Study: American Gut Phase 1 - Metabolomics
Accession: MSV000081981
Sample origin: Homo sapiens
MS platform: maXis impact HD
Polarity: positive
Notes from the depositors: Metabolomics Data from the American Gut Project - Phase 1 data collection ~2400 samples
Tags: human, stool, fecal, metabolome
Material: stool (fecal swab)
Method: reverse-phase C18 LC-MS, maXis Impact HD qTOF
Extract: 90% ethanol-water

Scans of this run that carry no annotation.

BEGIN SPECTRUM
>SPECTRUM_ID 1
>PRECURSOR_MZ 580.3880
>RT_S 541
|| mz || rel_int ||
|| 98.984 || 9 ||
|| 117.094 || 2 ||
|| 227.199 || 9 ||
|| 255.229 || 5 ||
|| 256.238 || 3 ||
|| 282.278 || 4 ||
|| 283.283 || 2 ||
|| 525.311 || 2 ||
|| 578.408 || 2 ||
|| 580.392 || 100 ||
END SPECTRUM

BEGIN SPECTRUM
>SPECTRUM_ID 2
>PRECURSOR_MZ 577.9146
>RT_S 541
|| mz || rel_int ||
|| 117.090 || 53 ||
|| 175.136 || 100 ||
|| 186.107 || 40 ||
|| 186.127 || 42 ||
|| 215.145 || 42 ||
|| 227.203 || 90 ||
|| 256.238 || 43 ||
|| 282.269 || 56 ||
|| 575.408 || 70 ||
|| 576.385 || 40 ||
END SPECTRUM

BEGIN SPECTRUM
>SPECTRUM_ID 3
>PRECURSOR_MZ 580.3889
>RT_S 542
|| mz || rel_int ||
|| 186.131 || 4 ||
|| 211.205 || 3 ||
|| 227.199 || 7 ||
|| 233.173 || 3 ||
|| 255.224 || 4 ||
|| 280.265 || 7 ||
|| 282.276 || 6 ||
|| 577.935 || 4 ||
|| 578.413 || 5 ||
|| 580.386 || 100 ||
END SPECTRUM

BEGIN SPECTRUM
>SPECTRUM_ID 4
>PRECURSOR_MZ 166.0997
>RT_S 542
|| mz || rel_int ||
|| 83.058 || 7 ||
|| 84.043 || 11 ||
|| 108.049 || 6 ||
|| 123.088 || 5 ||
|| 124.086 || 73 ||
|| 125.068 || 11 ||
|| 148.090 || 6 ||
|| 166.099 || 100 ||
END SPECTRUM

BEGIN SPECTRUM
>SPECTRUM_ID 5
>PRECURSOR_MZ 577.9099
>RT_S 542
|| mz || rel_int ||
|| 156.098 || 23 ||
|| 175.135 || 51 ||
|| 227.196 || 96 ||
|| 255.233 || 100 ||
|| 280.247 || 26 ||
|| 281.213 || 29 ||
|| 282.284 || 74 ||
|| 283.267 || 33 ||
|| 575.377 || 41 ||
|| 575.406 || 49 ||
END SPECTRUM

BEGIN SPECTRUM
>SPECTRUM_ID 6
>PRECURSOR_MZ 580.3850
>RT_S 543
|| mz || rel_int ||
|| 81.038 || 5 ||
|| 147.049 || 5 ||
|| 227.199 || 5 ||
|| 233.174 || 5 ||
|| 255.230 || 5 ||
|| 280.266 || 5 ||
|| 310.304 || 5 ||
|| 435.354 || 7 ||
|| 577.911 || 12 ||
|| 580.388 || 100 ||
END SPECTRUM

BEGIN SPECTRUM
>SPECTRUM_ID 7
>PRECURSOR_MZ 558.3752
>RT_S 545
|| mz || rel_int ||
|| 124.087 || 100 ||
|| 125.090 || 22 ||
|| 126.066 || 35 ||
|| 227.197 || 14 ||
|| 228.208 || 8 ||
|| 255.232 || 22 ||
|| 257.246 || 6 ||
|| 539.240 || 7 ||
|| 555.406 || 8 ||
|| 558.375 || 89 ||
END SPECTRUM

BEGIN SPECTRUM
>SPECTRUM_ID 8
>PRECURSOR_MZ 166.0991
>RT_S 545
|| mz || rel_int ||
|| 84.043 || 4 ||
|| 85.038 || 5 ||
|| 120.081 || 4 ||
|| 124.037 || 4 ||
|| 124.087 || 81 ||
|| 125.073 || 8 ||
|| 125.082 || 10 ||
|| 149.092 || 5 ||
|| 151.094 || 4 ||
|| 166.098 || 100 ||
END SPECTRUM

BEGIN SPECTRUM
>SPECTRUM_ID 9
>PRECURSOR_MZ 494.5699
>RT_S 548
|| mz || rel_int ||
|| 89.061 || 3 ||
|| 98.983 || 67 ||
|| 116.996 || 3 ||
|| 227.191 || 3 ||
|| 255.234 || 5 ||
|| 265.193 || 4 ||
|| 267.167 || 27 ||
|| 435.356 || 14 ||
|| 457.347 || 5 ||
|| 494.566 || 100 ||
END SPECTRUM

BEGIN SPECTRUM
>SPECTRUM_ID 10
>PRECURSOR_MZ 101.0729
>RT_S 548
|| mz || rel_int ||
|| 100.076 || 18 ||
|| 100.990 || 7 ||
|| 101.070 || 100 ||
END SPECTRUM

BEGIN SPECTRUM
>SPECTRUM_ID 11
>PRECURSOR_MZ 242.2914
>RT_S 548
|| mz || rel_int ||
|| 85.104 || 100 ||
|| 99.099 || 48 ||
|| 138.093 || 79 ||
|| 185.887 || 55 ||
|| 200.213 || 60 ||
END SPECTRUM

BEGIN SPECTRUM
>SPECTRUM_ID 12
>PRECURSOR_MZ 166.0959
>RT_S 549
|| mz || rel_int ||
|| 84.043 || 9 ||
|| 92.055 || 3 ||
|| 123.122 || 5 ||
|| 123.892 || 3 ||
|| 124.067 || 3 ||
|| 124.087 || 67 ||
|| 125.085 || 3 ||
|| 148.086 || 4 ||
|| 149.078 || 3 ||
|| 166.097 || 100 ||
END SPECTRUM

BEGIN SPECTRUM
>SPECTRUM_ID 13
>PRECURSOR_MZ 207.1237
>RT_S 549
|| mz || rel_int ||
|| 110.062 || 5 ||
|| 124.088 || 24 ||
|| 125.070 || 12 ||
|| 146.085 || 11 ||
|| 148.085 || 34 ||
|| 149.068 || 6 ||
|| 149.105 || 9 ||
|| 165.111 || 38 ||
|| 166.103 || 37 ||
|| 207.125 || 100 ||
END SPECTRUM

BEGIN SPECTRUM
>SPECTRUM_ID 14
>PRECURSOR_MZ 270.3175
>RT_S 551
|| mz || rel_int ||
|| 103.041 || 5 ||
|| 230.138 || 6 ||
|| 254.140 || 4 ||
|| 270.314 || 100 ||
END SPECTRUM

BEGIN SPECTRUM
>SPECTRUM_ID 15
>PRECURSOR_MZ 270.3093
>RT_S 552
|| mz || rel_int ||
|| 143.974 || 76 ||
|| 230.138 || 48 ||
|| 252.950 || 100 ||
END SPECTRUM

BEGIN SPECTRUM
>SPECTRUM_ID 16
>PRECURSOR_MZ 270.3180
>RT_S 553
|| mz || rel_int ||
|| 109.130 || 100 ||
|| 127.109 || 85 ||
|| 133.094 || 68 ||
|| 137.838 || 94 ||
|| 139.078 || 76 ||
|| 167.139 || 65 ||
|| 188.113 || 82 ||
|| 211.124 || 71 ||
|| 230.130 || 82 ||
|| 241.076 || 56 ||
END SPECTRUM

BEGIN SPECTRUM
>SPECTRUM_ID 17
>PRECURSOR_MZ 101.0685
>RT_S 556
|| mz || rel_int ||
|| 100.058 || 3 ||
|| 100.078 || 15 ||
|| 101.071 || 100 ||
END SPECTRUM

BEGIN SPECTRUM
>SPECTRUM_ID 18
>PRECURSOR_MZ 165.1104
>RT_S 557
|| mz || rel_int ||
|| 84.043 || 15 ||
|| 84.079 || 18 ||
|| 107.061 || 16 ||
|| 107.135 || 11 ||
|| 110.886 || 17 ||
|| 123.091 || 19 ||
|| 124.062 || 17 ||
|| 124.086 || 100 ||
|| 148.090 || 36 ||
|| 165.112 || 100 ||
END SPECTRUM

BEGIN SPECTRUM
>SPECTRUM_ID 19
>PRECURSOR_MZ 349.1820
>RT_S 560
|| mz || rel_int ||
|| 151.098 || 11 ||
|| 177.109 || 7 ||
|| 189.063 || 7 ||
|| 199.170 || 5 ||
|| 236.075 || 10 ||
|| 271.200 || 9 ||
|| 279.232 || 10 ||
|| 309.137 || 8 ||
|| 349.184 || 100 ||
END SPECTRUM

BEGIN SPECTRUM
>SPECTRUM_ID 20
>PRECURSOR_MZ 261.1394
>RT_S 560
|| mz || rel_int ||
|| 90.977 || 88 ||
|| 125.030 || 100 ||
|| 216.844 || 60 ||
|| 219.040 || 38 ||
END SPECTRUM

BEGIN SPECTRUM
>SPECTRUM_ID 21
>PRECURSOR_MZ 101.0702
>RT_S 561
|| mz || rel_int ||
|| 83.013 || 3 ||
|| 84.042 || 5 ||
|| 101.071 || 100 ||
END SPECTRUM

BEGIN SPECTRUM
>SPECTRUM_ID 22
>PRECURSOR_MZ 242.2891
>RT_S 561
|| mz || rel_int ||
|| 85.098 || 100 ||
END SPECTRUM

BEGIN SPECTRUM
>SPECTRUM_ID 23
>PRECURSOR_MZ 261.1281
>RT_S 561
|| mz || rel_int ||
|| 118.061 || 5 ||
|| 146.072 || 7 ||
|| 161.101 || 8 ||
|| 164.069 || 6 ||
|| 204.064 || 7 ||
|| 207.080 || 7 ||
|| 261.129 || 100 ||
END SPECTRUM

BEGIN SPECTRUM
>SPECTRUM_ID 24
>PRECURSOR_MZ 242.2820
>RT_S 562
|| mz || rel_int ||
|| 86.104 || 57 ||
|| 141.161 || 50 ||
|| 188.082 || 100 ||
END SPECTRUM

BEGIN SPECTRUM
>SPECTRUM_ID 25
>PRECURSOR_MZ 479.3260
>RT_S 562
|| mz || rel_int ||
|| 98.983 || 100 ||
|| 100.989 || 8 ||
|| 116.998 || 12 ||
|| 210.078 || 7 ||
|| 267.175 || 36 ||
|| 283.263 || 9 ||
|| 416.399 || 10 ||
|| 435.370 || 25 ||
|| 477.561 || 9 ||
|| 479.327 || 83 ||
END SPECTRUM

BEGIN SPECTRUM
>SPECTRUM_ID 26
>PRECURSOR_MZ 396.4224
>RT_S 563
|| mz || rel_int ||
|| 145.099 || 5 ||
|| 195.113 || 8 ||
|| 211.146 || 6 ||
|| 253.874 || 9 ||
|| 257.094 || 4 ||
|| 285.294 || 4 ||
|| 327.306 || 5 ||
|| 379.304 || 6 ||
|| 394.219 || 6 ||
|| 396.423 || 100 ||
END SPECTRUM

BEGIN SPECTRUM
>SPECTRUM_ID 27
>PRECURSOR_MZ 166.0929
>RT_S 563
|| mz || rel_int ||
|| 84.043 || 11 ||
|| 112.127 || 4 ||
|| 122.075 || 4 ||
|| 124.086 || 100 ||
|| 125.090 || 16 ||
|| 126.105 || 4 ||
|| 138.102 || 5 ||
|| 149.078 || 6 ||
END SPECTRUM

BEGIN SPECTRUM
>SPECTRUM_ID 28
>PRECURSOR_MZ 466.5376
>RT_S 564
|| mz || rel_int ||
|| 89.057 || 6 ||
|| 149.044 || 7 ||
|| 223.071 || 7 ||
|| 238.056 || 6 ||
|| 299.081 || 6 ||
|| 347.224 || 15 ||
|| 352.828 || 6 ||
|| 367.236 || 6 ||
|| 405.188 || 7 ||
|| 466.537 || 100 ||
END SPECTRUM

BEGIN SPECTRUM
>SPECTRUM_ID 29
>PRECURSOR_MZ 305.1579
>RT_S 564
|| mz || rel_int ||
|| 91.054 || 15 ||
|| 147.016 || 8 ||
|| 162.109 || 6 ||
|| 200.091 || 9 ||
|| 212.239 || 4 ||
|| 218.211 || 8 ||
|| 231.090 || 5 ||
|| 285.194 || 4 ||
|| 289.129 || 5 ||
|| 305.156 || 100 ||
END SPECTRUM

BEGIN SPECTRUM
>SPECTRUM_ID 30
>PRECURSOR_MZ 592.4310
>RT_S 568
|| mz || rel_int ||
|| 227.202 || 70 ||
|| 251.195 || 36 ||
|| 255.233 || 100 ||
|| 283.269 || 87 ||
|| 291.267 || 39 ||
|| 310.317 || 79 ||
|| 589.556 || 60 ||
|| 590.410 || 56 ||
|| 590.827 || 44 ||
|| 592.431 || 49 ||
END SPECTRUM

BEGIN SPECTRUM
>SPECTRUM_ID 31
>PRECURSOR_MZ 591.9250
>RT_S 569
|| mz || rel_int ||
|| 123.126 || 29 ||
|| 183.173 || 42 ||
|| 255.234 || 42 ||
|| 283.266 || 100 ||
|| 310.305 || 38 ||
|| 311.311 || 37 ||
|| 589.353 || 38 ||
|| 589.394 || 78 ||
|| 589.443 || 36 ||
|| 591.927 || 40 ||
END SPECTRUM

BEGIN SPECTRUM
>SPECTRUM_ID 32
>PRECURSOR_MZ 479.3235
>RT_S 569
|| mz || rel_int ||
|| 98.983 || 83 ||
|| 195.010 || 6 ||
|| 267.177 || 13 ||
|| 311.130 || 11 ||
|| 338.416 || 7 ||
|| 347.143 || 8 ||
|| 425.285 || 8 ||
|| 427.083 || 7 ||
|| 477.110 || 7 ||
|| 479.324 || 100 ||
END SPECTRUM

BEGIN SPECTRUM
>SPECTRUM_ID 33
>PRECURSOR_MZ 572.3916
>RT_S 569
|| mz || rel_int ||
|| 176.154 || 8 ||
|| 232.075 || 7 ||
|| 239.226 || 9 ||
|| 255.239 || 8 ||
|| 359.287 || 9 ||
|| 557.877 || 8 ||
|| 568.595 || 7 ||
|| 569.479 || 8 ||
|| 570.416 || 21 ||
|| 572.393 || 100 ||
END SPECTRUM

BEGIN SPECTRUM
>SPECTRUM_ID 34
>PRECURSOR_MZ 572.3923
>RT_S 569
|| mz || rel_int ||
|| 101.097 || 12 ||
|| 125.093 || 11 ||
|| 141.088 || 10 ||
|| 189.163 || 8 ||
|| 236.151 || 9 ||
|| 255.218 || 8 ||
|| 301.297 || 7 ||
|| 569.320 || 26 ||
|| 569.401 || 8 ||
|| 572.389 || 100 ||
END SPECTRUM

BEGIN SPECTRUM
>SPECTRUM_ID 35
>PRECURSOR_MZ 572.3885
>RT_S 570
|| mz || rel_int ||
|| 168.038 || 3 ||
|| 223.144 || 4 ||
|| 227.197 || 5 ||
|| 231.098 || 2 ||
|| 255.237 || 3 ||
|| 284.276 || 4 ||
|| 553.396 || 3 ||
|| 570.342 || 5 ||
|| 570.420 || 6 ||
|| 572.392 || 100 ||
END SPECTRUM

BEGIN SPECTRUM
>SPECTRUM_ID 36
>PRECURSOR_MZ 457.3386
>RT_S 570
|| mz || rel_int ||
|| 80.950 || 10 ||
|| 168.097 || 5 ||
|| 196.175 || 5 ||
|| 211.042 || 5 ||
|| 289.151 || 8 ||
|| 441.336 || 7 ||
|| 455.229 || 11 ||
|| 455.337 || 7 ||
|| 455.430 || 5 ||
|| 457.345 || 100 ||
END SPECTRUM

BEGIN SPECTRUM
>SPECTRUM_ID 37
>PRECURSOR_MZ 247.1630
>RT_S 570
|| mz || rel_int ||
|| 122.072 || 6 ||
|| 124.087 || 100 ||
|| 148.086 || 7 ||
|| 182.098 || 4 ||
|| 186.078 || 5 ||
|| 189.113 || 9 ||
|| 206.140 || 10 ||
|| 247.166 || 17 ||
END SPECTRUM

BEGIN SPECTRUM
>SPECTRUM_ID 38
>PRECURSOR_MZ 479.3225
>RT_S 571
|| mz || rel_int ||
|| 82.943 || 7 ||
|| 98.984 || 63 ||
|| 100.990 || 12 ||
|| 135.114 || 7 ||
|| 256.265 || 8 ||
|| 276.930 || 7 ||
|| 286.300 || 8 ||
|| 311.135 || 9 ||
|| 363.205 || 7 ||
|| 479.320 || 100 ||
END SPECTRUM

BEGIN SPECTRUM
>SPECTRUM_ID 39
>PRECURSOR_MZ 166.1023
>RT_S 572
|| mz || rel_int ||
|| 83.061 || 11 ||
|| 84.053 || 3 ||
|| 124.087 || 100 ||
|| 125.090 || 7 ||
|| 148.094 || 3 ||
END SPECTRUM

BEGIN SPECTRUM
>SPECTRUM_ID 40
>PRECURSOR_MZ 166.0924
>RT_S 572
|| mz || rel_int ||
|| 83.047 || 5 ||
|| 84.042 || 5 ||
|| 107.061 || 5 ||
|| 107.084 || 5 ||
|| 120.056 || 6 ||
|| 124.087 || 100 ||
|| 125.072 || 9 ||
|| 126.065 || 5 ||
|| 137.070 || 5 ||
|| 149.078 || 6 ||
END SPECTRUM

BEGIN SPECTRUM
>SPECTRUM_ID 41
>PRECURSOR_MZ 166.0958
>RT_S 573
|| mz || rel_int ||
|| 81.042 || 5 ||
|| 83.058 || 5 ||
|| 84.048 || 4 ||
|| 85.042 || 3 ||
|| 124.086 || 83 ||
|| 125.084 || 10 ||
|| 148.082 || 4 ||
|| 149.087 || 3 ||
|| 166.098 || 100 ||
END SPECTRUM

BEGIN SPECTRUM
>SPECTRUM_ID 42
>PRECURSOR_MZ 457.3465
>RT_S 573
|| mz || rel_int ||
|| 80.950 || 74 ||
|| 87.045 || 66 ||
|| 116.992 || 84 ||
|| 167.118 || 84 ||
|| 244.104 || 82 ||
|| 289.151 || 87 ||
|| 384.773 || 100 ||
|| 408.948 || 53 ||
|| 431.263 || 74 ||
|| 455.339 || 84 ||
END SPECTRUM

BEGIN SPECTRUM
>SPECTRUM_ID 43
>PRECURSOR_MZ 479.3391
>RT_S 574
|| mz || rel_int ||
|| 98.984 || 100 ||
|| 181.191 || 10 ||
|| 216.133 || 10 ||
|| 254.145 || 13 ||
|| 267.176 || 10 ||
|| 276.161 || 16 ||
|| 311.142 || 28 ||
|| 344.228 || 18 ||
|| 410.988 || 12 ||
|| 435.362 || 21 ||
END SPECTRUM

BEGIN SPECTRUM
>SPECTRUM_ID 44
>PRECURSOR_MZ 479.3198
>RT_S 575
|| mz || rel_int ||
|| 83.957 || 4 ||
|| 87.047 || 3 ||
|| 98.984 || 37 ||
|| 116.995 || 4 ||
|| 267.165 || 5 ||
|| 311.135 || 6 ||
|| 435.361 || 9 ||
|| 477.248 || 4 ||
|| 477.319 || 5 ||
|| 479.323 || 100 ||
END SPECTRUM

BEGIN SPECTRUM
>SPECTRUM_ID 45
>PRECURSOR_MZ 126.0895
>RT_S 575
|| mz || rel_int ||
|| 83.061 || 62 ||
|| 84.064 || 100 ||
|| 109.075 || 76 ||
END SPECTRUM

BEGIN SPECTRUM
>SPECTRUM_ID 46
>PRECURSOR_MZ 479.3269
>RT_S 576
|| mz || rel_int ||
|| 98.985 || 46 ||
|| 183.099 || 5 ||
|| 267.171 || 16 ||
|| 268.158 || 4 ||
|| 268.179 || 6 ||
|| 311.144 || 11 ||
|| 424.757 || 4 ||
|| 435.350 || 4 ||
|| 476.293 || 6 ||
|| 479.325 || 100 ||
END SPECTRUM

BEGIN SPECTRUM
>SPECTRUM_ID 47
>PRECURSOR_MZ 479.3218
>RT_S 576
|| mz || rel_int ||
|| 98.983 || 31 ||
|| 116.993 || 3 ||
|| 124.935 || 3 ||
|| 255.242 || 3 ||
|| 267.170 || 5 ||
|| 268.174 || 4 ||
|| 311.137 || 4 ||
|| 435.363 || 4 ||
|| 476.437 || 2 ||
|| 479.324 || 100 ||
END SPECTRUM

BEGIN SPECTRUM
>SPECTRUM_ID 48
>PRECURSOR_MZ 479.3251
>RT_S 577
|| mz || rel_int ||
|| 98.983 || 32 ||
|| 116.994 || 5 ||
|| 124.937 || 6 ||
|| 127.144 || 4 ||
|| 204.108 || 4 ||
|| 207.102 || 4 ||
|| 267.178 || 4 ||
|| 312.154 || 3 ||
|| 385.357 || 5 ||
|| 479.326 || 100 ||
END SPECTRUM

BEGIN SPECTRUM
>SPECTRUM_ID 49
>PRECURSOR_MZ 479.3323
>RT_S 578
|| mz || rel_int ||
|| 98.984 || 18 ||
|| 116.994 || 3 ||
|| 133.087 || 3 ||
|| 267.168 || 5 ||
|| 311.139 || 12 ||
|| 421.518 || 4 ||
|| 435.353 || 14 ||
|| 476.423 || 4 ||
|| 477.371 || 3 ||
|| 479.326 || 100 ||
END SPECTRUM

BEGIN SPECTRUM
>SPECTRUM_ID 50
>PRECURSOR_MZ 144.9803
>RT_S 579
|| mz || rel_int ||
|| 85.040 || 13 ||
|| 85.074 || 4 ||
|| 104.044 || 29 ||
|| 121.968 || 100 ||
|| 123.960 || 4 ||
|| 129.029 || 10 ||
|| 131.963 || 35 ||
|| 144.982 || 58 ||
END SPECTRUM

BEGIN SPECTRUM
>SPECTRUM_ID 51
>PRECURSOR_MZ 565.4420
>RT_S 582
|| mz || rel_int ||
|| 281.295 || 10 ||
|| 299.307 || 7 ||
|| 309.327 || 21 ||
|| 310.314 || 6 ||
|| 479.305 || 5 ||
|| 562.317 || 9 ||
|| 563.271 || 8 ||
|| 563.339 || 6 ||
|| 563.381 || 10 ||
|| 565.447 || 100 ||
END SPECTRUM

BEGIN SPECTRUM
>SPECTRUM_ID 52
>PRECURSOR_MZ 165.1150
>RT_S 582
|| mz || rel_int ||
|| 83.063 || 11 ||
|| 84.045 || 18 ||
|| 124.062 || 7 ||
|| 124.087 || 100 ||
|| 125.070 || 5 ||
|| 133.039 || 7 ||
|| 147.090 || 5 ||
|| 148.089 || 9 ||
END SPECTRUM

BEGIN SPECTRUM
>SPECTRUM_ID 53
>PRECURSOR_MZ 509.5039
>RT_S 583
|| mz || rel_int ||
|| 252.282 || 9 ||
|| 254.247 || 48 ||
|| 255.250 || 15 ||
|| 271.274 || 12 ||
|| 282.278 || 56 ||
|| 283.281 || 21 ||
|| 299.309 || 23 ||
|| 467.349 || 8 ||
|| 506.340 || 12 ||
|| 509.508 || 100 ||
END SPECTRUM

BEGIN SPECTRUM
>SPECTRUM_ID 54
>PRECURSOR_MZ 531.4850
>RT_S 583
|| mz || rel_int ||
|| 80.947 || 5 ||
|| 97.075 || 4 ||
|| 176.152 || 4 ||
|| 331.255 || 4 ||
|| 339.708 || 6 ||
|| 393.146 || 4 ||
|| 523.864 || 4 ||
|| 529.284 || 4 ||
|| 529.375 || 4 ||
|| 531.491 || 100 ||
END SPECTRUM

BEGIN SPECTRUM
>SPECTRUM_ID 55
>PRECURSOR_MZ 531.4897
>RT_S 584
|| mz || rel_int ||
|| 98.982 || 11 ||
|| 156.995 || 8 ||
|| 226.947 || 11 ||
|| 244.826 || 11 ||
|| 316.886 || 8 ||
|| 365.223 || 10 ||
|| 409.176 || 8 ||
|| 515.286 || 11 ||
|| 529.359 || 14 ||
|| 531.491 || 100 ||
END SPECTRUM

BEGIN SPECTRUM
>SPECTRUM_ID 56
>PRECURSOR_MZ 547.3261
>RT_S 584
|| mz || rel_int ||
|| 143.015 || 9 ||
|| 163.009 || 12 ||
|| 171.139 || 11 ||
|| 204.056 || 9 ||
|| 226.948 || 9 ||
|| 347.136 || 10 ||
|| 479.324 || 100 ||
|| 480.323 || 37 ||
|| 481.261 || 10 ||
|| 545.409 || 13 ||
END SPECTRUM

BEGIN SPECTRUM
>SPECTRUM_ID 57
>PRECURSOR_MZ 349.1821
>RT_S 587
|| mz || rel_int ||
|| 154.987 || 6 ||
|| 190.018 || 6 ||
|| 215.070 || 8 ||
|| 217.134 || 6 ||
|| 227.192 || 9 ||
|| 289.130 || 6 ||
|| 303.671 || 9 ||
|| 333.143 || 5 ||
|| 349.187 || 100 ||
END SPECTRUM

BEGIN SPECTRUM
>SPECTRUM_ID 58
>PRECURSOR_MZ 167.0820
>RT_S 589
|| mz || rel_int ||
|| 84.050 || 8 ||
|| 124.087 || 100 ||
|| 125.080 || 18 ||
|| 125.106 || 3 ||
END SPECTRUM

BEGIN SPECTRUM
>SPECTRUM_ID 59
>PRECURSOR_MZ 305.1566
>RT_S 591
|| mz || rel_int ||
|| 91.053 || 12 ||
|| 168.038 || 9 ||
|| 171.998 || 5 ||
|| 177.106 || 6 ||
|| 190.017 || 7 ||
|| 212.237 || 14 ||
|| 213.238 || 11 ||
|| 264.135 || 10 ||
|| 303.148 || 8 ||
|| 305.158 || 100 ||
END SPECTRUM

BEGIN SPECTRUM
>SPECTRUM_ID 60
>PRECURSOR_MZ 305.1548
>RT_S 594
|| mz || rel_int ||
|| 90.976 || 4 ||
|| 91.050 || 5 ||
|| 168.038 || 4 ||
|| 177.091 || 4 ||
|| 190.021 || 4 ||
|| 212.240 || 8 ||
|| 275.108 || 3 ||
|| 303.138 || 10 ||
|| 303.235 || 5 ||
|| 305.155 || 100 ||
END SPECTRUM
